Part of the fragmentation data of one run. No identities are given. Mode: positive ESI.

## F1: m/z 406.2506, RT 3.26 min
strong (>30%): 89.0587 133.0852 155.0986 177.1123
medium (5-30%): 87.0422 102.0673 124.0788 146.0934 164.1019 199.1254

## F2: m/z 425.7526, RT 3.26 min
strong (>30%): 89.0573 133.0847 166.0880 188.0988 210.1151 417.2406 417.7388
medium (5-30%): 144.0747 254.1486 415.2617

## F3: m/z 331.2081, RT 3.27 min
strong (>30%): 331.2090
medium (5-30%): 329.1892
weak (<5%): 155.0164 163.1197 177.0187 182.9416 228.1888 240.1082 272.1860 287.1672

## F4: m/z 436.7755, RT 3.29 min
strong (>30%): 89.0578 133.0848 177.1106
medium (5-30%): 80.0532 87.0427 155.0992 221.1382 232.1309 243.1501 435.2090

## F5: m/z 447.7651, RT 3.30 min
strong (>30%): 89.0584 133.0836 166.0882 188.1013 210.1129 439.2508
medium (5-30%): 177.1100 232.1282 254.1448 428.2654

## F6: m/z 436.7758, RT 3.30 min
strong (>30%): 89.0585 133.0851 177.1112
medium (5-30%): 87.0422 155.0970 166.0851 188.0997 221.1387 265.1692 435.2289

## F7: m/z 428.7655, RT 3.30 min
strong (>30%): 89.0584 133.0839 155.0962 177.1103
medium (5-30%): 80.0543 90.0610 102.0691 199.1226 221.1358 427.2276

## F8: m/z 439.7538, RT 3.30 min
strong (>30%): 80.0547 89.0589 133.0842 144.0780 166.0888 188.1038 210.1171
medium (5-30%): 87.0409 217.1075 221.1416

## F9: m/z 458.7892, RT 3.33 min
strong (>30%): 89.0582 133.0844 177.1110 221.1354 457.2334
medium (5-30%): 124.0794 144.0787 155.0984 199.1235 450.2715

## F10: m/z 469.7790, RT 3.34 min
strong (>30%): 89.0584 133.0852 166.0888 177.1113 188.1007 461.2647 469.7809
medium (5-30%): 221.1398 254.1421 458.7824

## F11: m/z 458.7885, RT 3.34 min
strong (>30%): 89.0584 133.0846 177.1118
medium (5-30%): 87.0429 124.0785 166.0898 188.0990 199.1233 221.1382 457.2315

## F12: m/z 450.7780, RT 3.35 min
strong (>30%): 89.0585 124.0825 133.0844 155.0976 177.1123
medium (5-30%): 80.0531 87.0427 102.0673 199.1225 221.1369

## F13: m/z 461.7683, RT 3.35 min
strong (>30%): 89.0582 133.0844 177.1082
medium (5-30%): 87.0438 144.0775 166.0883 188.0990 221.1389 254.1435 342.2050

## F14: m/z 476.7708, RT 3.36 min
strong (>30%): 89.0585 102.0628 103.0397 133.0823 144.0748 166.0873 177.1053 239.1207 243.1525 261.1347

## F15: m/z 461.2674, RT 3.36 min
strong (>30%): 89.0582 133.0838 166.0892 177.1112
medium (5-30%): 102.0669 131.0686 175.0880 210.1232 301.1254 437.2307

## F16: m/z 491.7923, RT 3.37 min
strong (>30%): 89.0606 133.0839 166.0889 177.1089 188.1018 210.1157 232.1272 254.1430 483.2821 491.7917

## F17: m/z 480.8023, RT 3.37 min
strong (>30%): 89.0585 133.0848 166.0888 177.1097 199.1254 479.2489
medium (5-30%): 144.0730 155.0977 188.1040 221.1386

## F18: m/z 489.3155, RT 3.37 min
strong (>30%): 89.0582 133.0840 177.1111 188.1038 221.1389 232.1299 472.7956 483.2823 487.2616
medium (5-30%): 472.2904

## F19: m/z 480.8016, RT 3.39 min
strong (>30%): 89.0582 133.0850 177.1090 210.1142 221.1373 243.1467
medium (5-30%): 124.0777 155.0993 188.1020 479.2457

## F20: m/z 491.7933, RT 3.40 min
strong (>30%): 89.0589 133.0850 166.0904 177.1120 188.1014 483.2743
medium (5-30%): 155.0977 195.0895 243.1572 483.7707

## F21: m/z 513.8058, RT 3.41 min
strong (>30%): 89.0583 133.0852 177.1094 188.1035 232.1306 505.2915 513.8069
medium (5-30%): 210.1162 502.8104 505.7954

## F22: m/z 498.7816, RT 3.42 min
strong (>30%): 89.0580 133.0835 177.1160
medium (5-30%): 87.0446 192.0945 200.1208 221.1360 261.1293 309.8542 479.2824

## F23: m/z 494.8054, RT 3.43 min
strong (>30%): 89.0594 102.0682 133.0834 155.0987 177.1106 199.1305 221.1384
medium (5-30%): 80.0547 124.0812 134.0886

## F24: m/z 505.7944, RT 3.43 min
strong (>30%): 89.0588 133.0843 166.0899 177.1128
medium (5-30%): 90.0653 134.0871 144.0772 155.1005 199.1245 210.1163

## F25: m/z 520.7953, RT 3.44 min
strong (>30%): 89.0566 103.0400 133.0846 177.1083 193.0529 239.0908 501.2852 512.2902 517.7918
medium (5-30%): 210.1224

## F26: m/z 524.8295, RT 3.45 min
strong (>30%): 89.0582 133.0853 177.1129 523.2698
medium (5-30%): 87.0414 188.1011 199.1289 221.1341 232.1302 516.3170

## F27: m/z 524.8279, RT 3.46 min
strong (>30%): 89.0581 133.0834 144.0754 177.1102 221.1380 523.2721
medium (5-30%): 188.1040 199.1293 210.1163 265.1612

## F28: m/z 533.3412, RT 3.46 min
strong (>30%): 89.0579 133.0846 166.0885 177.1140 524.8299 527.8123
medium (5-30%): 188.1046 525.3423 527.3059 531.2619

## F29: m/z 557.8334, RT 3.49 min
strong (>30%): 89.0579 133.0850 177.1156 254.1426 546.8498 547.3354 549.3202 549.8239 555.3561 557.8325

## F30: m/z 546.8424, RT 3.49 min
strong (>30%): 89.0576 133.0844 144.0751 177.1121 232.1274 545.2866
medium (5-30%): 188.1031 199.1221 276.1559 538.3393

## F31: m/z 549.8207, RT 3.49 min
strong (>30%): 89.0578 133.0856 144.0775 177.1116
medium (5-30%): 80.0538 166.0890 188.1010 210.1170 221.1363 254.1417

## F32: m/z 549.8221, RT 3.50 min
strong (>30%): 89.0576 133.0850 166.0894
medium (5-30%): 80.0531 102.0711 144.0753 177.1136 221.1378 265.1657 538.3240

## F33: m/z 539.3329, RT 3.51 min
strong (>30%): 89.0578 133.0851
medium (5-30%): 80.0529 124.0815 155.1032 175.0928 177.1114 199.1235 221.1399 327.1945

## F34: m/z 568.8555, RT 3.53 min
strong (>30%): 89.0575 133.0851 177.1108 221.1360 567.3036
medium (5-30%): 144.0783 188.1028 210.1158 243.1508 265.1707

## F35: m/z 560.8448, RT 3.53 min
strong (>30%): 89.0585 133.0847 177.1119
medium (5-30%): 80.0563 117.0900 134.0835 146.0947 199.1247 221.1381 265.1606

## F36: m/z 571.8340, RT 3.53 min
strong (>30%): 89.0577 133.0856 144.0756 177.1116 188.1015 243.1547
medium (5-30%): 178.1182 221.1350 327.1928 569.8538

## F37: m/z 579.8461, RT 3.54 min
strong (>30%): 89.0567 133.0872 177.1115 571.3331 579.8436
medium (5-30%): 144.0750 232.1318 568.8463 572.3567 577.3774

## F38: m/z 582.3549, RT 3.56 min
strong (>30%): 89.0583 133.0835 177.1105 199.1250 221.1386
medium (5-30%): 102.0674 124.0798 155.0994 571.3404 579.8406

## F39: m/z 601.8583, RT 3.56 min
strong (>30%): 89.0606 133.0835 593.3430 601.8580
medium (5-30%): 166.0902 188.1024 232.1311 243.1507 590.8672 599.3903

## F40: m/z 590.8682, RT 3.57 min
strong (>30%): 89.0584 133.0838 177.1110 199.1245 221.1395 589.3178
medium (5-30%): 124.0819 166.0879 309.1936 590.8624

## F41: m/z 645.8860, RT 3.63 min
strong (>30%): 89.0586 133.0854 177.1139 221.1357 232.1341 634.8985 637.3715 643.4111 645.8868
medium (5-30%): 144.0786

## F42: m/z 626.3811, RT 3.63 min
strong (>30%): 623.0298
medium (5-30%): 89.0595 133.0837 177.1092 199.1216 221.1364 541.0077 624.0335
weak (<5%): 476.9998 622.0353

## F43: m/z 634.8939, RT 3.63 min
strong (>30%): 89.0586 133.0843 177.1109 633.3361
medium (5-30%): 210.1112 221.1439 243.1502 276.1569 626.9069 634.8919

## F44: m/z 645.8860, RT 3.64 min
strong (>30%): 89.0579 133.0852 221.1364 634.8984 644.0178 645.8807
medium (5-30%): 131.0752 155.0996 177.1103 643.9150

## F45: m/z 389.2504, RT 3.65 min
strong (>30%): 389.2482
medium (5-30%): 205.0830
weak (<5%): 75.0049 105.0386 115.9591 137.0905 314.0990 362.8107 387.1953 387.2296

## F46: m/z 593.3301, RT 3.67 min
strong (>30%): 343.1637 344.1686 593.3384
medium (5-30%): 133.0836 270.1346 285.1583 345.1771 468.2515 469.2565 591.3197

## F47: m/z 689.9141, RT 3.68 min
strong (>30%): 89.0608 133.0847 177.1091 678.9266 687.4323 687.9442 689.9091
medium (5-30%): 102.0661 679.4151 681.3876

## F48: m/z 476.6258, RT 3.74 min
strong (>30%): 89.0574 133.0839 177.1100
medium (5-30%): 80.0554 87.0426 124.0808 146.0927 166.0904 221.1402 459.2836

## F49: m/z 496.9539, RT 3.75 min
strong (>30%): 89.0579 133.0864 144.0795 215.1248 479.2809
medium (5-30%): 155.0977 177.1101 210.1130 221.1338 259.1488

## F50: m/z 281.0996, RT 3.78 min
strong (>30%): 281.0966
medium (5-30%): 95.0833 97.0609 109.1003 133.0823 165.9690 191.0434 195.0704 221.0792 235.0830

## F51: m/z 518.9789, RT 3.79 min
strong (>30%): 87.0477 89.0579 124.0774 133.0836 155.1002 177.1049 188.1063 221.1339 235.8038 281.1836

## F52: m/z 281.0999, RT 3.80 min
strong (>30%): 281.0997
medium (5-30%): 93.0699 181.0784 195.0567 202.1124 203.0701 221.0713 251.0823 259.0667 279.1836

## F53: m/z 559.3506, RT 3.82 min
strong (>30%): 215.1265
medium (5-30%): 89.0583 125.0951 216.1307 259.1543 523.3162 541.3250 557.3186 557.6435 559.3561

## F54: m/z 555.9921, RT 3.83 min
strong (>30%): 89.0577 133.0839 215.1266
medium (5-30%): 131.0686 155.1023 177.1135 199.1298 210.1154 328.2292 523.3002

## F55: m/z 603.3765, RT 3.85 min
strong (>30%): 215.1275
medium (5-30%): 89.0575 133.0844 177.1099 216.1289 259.1501 347.2025 567.3394 585.3487 603.3789

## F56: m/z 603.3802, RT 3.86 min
strong (>30%): 215.1285
medium (5-30%): 89.0574 197.1188 216.1301 259.1557 303.1765 567.3318 585.3584 603.3816
weak (<5%): 347.2095

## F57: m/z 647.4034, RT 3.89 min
strong (>30%): 215.1273
medium (5-30%): 133.0857 177.1105 216.1296 259.1509 303.1748 611.3654 629.3736 630.3900 647.3990

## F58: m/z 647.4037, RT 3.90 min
strong (>30%): 215.1268
medium (5-30%): 89.0589 216.1300 259.1549 303.1799 584.3011 611.3619 629.3724 647.3983
weak (<5%): 260.1503

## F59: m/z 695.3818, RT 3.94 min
strong (>30%): 695.3798
medium (5-30%): 216.1326
weak (<5%): 93.0353 215.1326 217.1275 259.1588 466.9574 494.1477 672.5126 692.4264

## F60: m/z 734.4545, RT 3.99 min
strong (>30%): 215.1269 734.4603
medium (5-30%): 89.0616 197.1169 222.1220 241.1441 259.1591 294.1396 303.1757 549.1480

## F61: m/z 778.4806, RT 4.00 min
strong (>30%): 215.1279 778.4841
medium (5-30%): 133.0801 197.1180 216.1267 242.1495 259.1535 303.1785 597.2342 761.4461

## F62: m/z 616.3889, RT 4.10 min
strong (>30%): 186.9616 229.1435 245.9387 287.9496 351.9607 616.3974
medium (5-30%): 247.9294 393.9700 413.9706 540.0038

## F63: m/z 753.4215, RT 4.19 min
strong (>30%): 753.4280
medium (5-30%): 169.0783 191.1009 217.1402 309.1710 395.1678 479.2108 621.3557 667.1906 750.5093

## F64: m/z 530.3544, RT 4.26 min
strong (>30%): 143.1059 530.3583
medium (5-30%): 131.0710 133.0839 144.1065 159.1154 240.1913 265.1046 295.2261 513.3301

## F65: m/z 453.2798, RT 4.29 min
strong (>30%): 453.2822
medium (5-30%): 89.0576 212.0268 261.7916 283.2548 292.2633 407.9582 434.9660 450.7511 451.2306

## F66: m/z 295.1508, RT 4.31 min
strong (>30%): 295.1472
medium (5-30%): 95.0829 120.0690 135.1133 173.0263 175.1029 210.0186 214.9182 235.1285 277.2102

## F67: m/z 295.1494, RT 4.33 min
strong (>30%): 295.1474
medium (5-30%): 79.0521 83.0858 93.0683 101.0636 154.1292 157.0442 175.0986 181.1206 288.1360

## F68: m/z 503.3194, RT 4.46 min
strong (>30%): 503.3214
medium (5-30%): 99.0347 133.0871 175.1438 204.1478 227.9993 265.1584 306.9369 335.0296 501.2178

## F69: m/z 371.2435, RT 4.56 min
strong (>30%): 371.2380
medium (5-30%): 123.1138 144.0999 280.2357 289.6920 315.1893 329.1989 337.1371 353.1518 369.2169

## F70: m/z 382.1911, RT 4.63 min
strong (>30%): 161.1353 290.2643 321.1679 322.1733
medium (5-30%): 77.0371 121.0982 180.1452 259.0269 300.1831 323.1379

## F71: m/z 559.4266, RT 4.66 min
strong (>30%): 117.0901 175.1286 233.1743 451.1099 541.3965 542.4036 559.4311
medium (5-30%): 97.8692 557.3036 557.3507

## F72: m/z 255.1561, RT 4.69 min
strong (>30%): 255.1563
medium (5-30%): 239.1511
weak (<5%): 84.0793 84.9589 102.9701 111.0419 119.0835 161.1275 196.1346 250.9541

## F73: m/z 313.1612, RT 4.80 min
strong (>30%): 313.1600
medium (5-30%): 95.0519 132.0990 151.1108 209.1114 257.0440 293.2001 311.2090
weak (<5%): 230.8398 273.0886

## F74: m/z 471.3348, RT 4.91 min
strong (>30%): 171.1368
medium (5-30%): 172.1400 453.3047
weak (<5%): 89.0591 454.3093

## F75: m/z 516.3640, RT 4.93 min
strong (>30%): 171.1367
medium (5-30%): 172.1400 497.3312 514.3587
weak (<5%): 89.0590 133.0848 498.3352

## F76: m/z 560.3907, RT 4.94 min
strong (>30%): 171.1369 558.3851
medium (5-30%): 89.0581 133.0852 172.1407 541.3560
weak (<5%): 542.3649

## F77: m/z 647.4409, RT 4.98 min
strong (>30%): 171.1367
medium (5-30%): 89.0584 133.0840 172.1408 629.4114 647.4400
weak (<5%): 630.4123

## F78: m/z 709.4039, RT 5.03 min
strong (>30%): 709.3983
medium (5-30%): 413.2612 651.3962
weak (<5%): 171.1396 172.1385 341.1155 341.1826 363.1542 401.2170 414.2701

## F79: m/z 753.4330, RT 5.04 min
strong (>30%): 753.4227
medium (5-30%): 171.1390 695.4228 750.4717
weak (<5%): 125.0950 345.1321 393.2179 547.6624 659.2743 695.2925

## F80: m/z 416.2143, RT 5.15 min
strong (>30%): 119.0845
medium (5-30%): 120.0892 135.0790
weak (<5%): 129.0532 133.0645 281.1355

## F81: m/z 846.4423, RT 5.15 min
strong (>30%): 119.0841 415.2101 432.2412 437.1884
medium (5-30%): 120.0886 129.0565 135.0834 281.1386 416.2161 417.2190

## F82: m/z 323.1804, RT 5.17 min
strong (>30%): 323.1815
medium (5-30%): 84.0784 123.1170 155.0303 165.1532 184.0873 221.1478 223.1695 263.1670 277.1367

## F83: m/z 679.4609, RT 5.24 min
strong (>30%): 679.4592
weak (<5%): 335.1694 439.2543 447.1786 453.3140 458.1873 523.2784 537.3593 548.2652 559.2811

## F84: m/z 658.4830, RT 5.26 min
strong (>30%): 117.0887 175.1341
medium (5-30%): 118.0957 197.1589 233.1892 349.2585 407.2979 641.9843 656.3279 658.4926

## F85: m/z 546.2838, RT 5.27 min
strong (>30%): 546.2804
medium (5-30%): 91.0511 143.0816 182.9607 187.1437 291.1890 369.1433 476.2910 528.2805 543.3286

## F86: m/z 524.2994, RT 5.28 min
strong (>30%): 325.2525 371.2567 524.2993
medium (5-30%): 147.1143 199.1470 243.1732 326.2559 335.2306 353.2494 506.2876

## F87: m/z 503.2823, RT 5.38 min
strong (>30%): 503.2823
medium (5-30%): 111.0800 131.0771 171.1359 203.0535 247.1719 440.1701 458.1666 483.2920
weak (<5%): 172.1377

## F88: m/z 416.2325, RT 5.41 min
strong (>30%): 119.0841 175.1458 416.2298
medium (5-30%): 91.0513 107.0867 121.1014 124.1184 133.0991 171.1125 176.1524

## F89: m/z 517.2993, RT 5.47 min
strong (>30%): 517.2926
medium (5-30%): 113.1255 159.1153 199.1334 323.2507 330.1548 446.1888 465.2740 489.7385 496.3503

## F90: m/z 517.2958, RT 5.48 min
strong (>30%): 517.2985
medium (5-30%): 119.0798 133.0991 142.0738 143.0886 171.1431 373.1862 459.2480 461.2472 515.2859

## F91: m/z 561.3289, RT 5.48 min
strong (>30%): 561.3262
medium (5-30%): 133.0998 185.1323 206.9951 261.2066 338.2160 441.2440 471.2355 499.2237 502.2687

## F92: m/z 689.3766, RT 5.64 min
strong (>30%): 199.1693
medium (5-30%): 89.0564 133.0864 200.1725 349.1835 363.1995 367.1876 635.4041 636.4092 687.4468

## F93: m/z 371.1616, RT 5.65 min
strong (>30%): 371.1631
medium (5-30%): 77.0390 95.0836 186.0212 200.0891 369.2578
weak (<5%): 135.1143 263.2396 337.1638 347.2000

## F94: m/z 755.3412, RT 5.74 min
strong (>30%): 753.3710 753.4937
medium (5-30%): 140.0684 159.1125 515.2728 633.3226 635.3252 694.3478 695.3237 696.3354

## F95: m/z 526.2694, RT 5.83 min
strong (>30%): 133.0838 203.1786 345.2029 405.2236 465.2493 511.3843 523.2862 526.2675
medium (5-30%): 147.1142 524.2806

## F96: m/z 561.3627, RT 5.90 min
strong (>30%): 561.3616
medium (5-30%): 239.1549 253.8428 375.2003 475.2295 512.8124 558.3230 558.3626 559.3318 559.3896

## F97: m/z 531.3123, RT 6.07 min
strong (>30%): 531.3167
medium (5-30%): 187.1499
weak (<5%): 89.0602 148.1238 149.1304 210.1185 211.1729 322.1987 482.8323 529.3195

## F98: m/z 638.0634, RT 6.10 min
strong (>30%): 85.0975 89.0580 121.0644 133.0839 177.1091 630.4043 636.0738 638.0621
medium (5-30%): 221.1388 291.2336

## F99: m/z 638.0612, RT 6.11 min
strong (>30%): 89.0585 121.0644 133.0843 177.1112 221.1387 247.2030 636.0720 636.4030 638.0612
medium (5-30%): 131.0696

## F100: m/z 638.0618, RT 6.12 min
strong (>30%): 89.0581 133.0847 638.0577
medium (5-30%): 177.1115 221.1371 227.2016 247.2047 407.2140 632.3883 636.0777

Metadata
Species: Homo sapiens
MS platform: maXis impact HD
Extract: 90% ethanol-water
Method: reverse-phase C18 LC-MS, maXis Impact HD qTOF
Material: stool (fecal swab)
Title: American Gut Phase 1 - Metabolomics
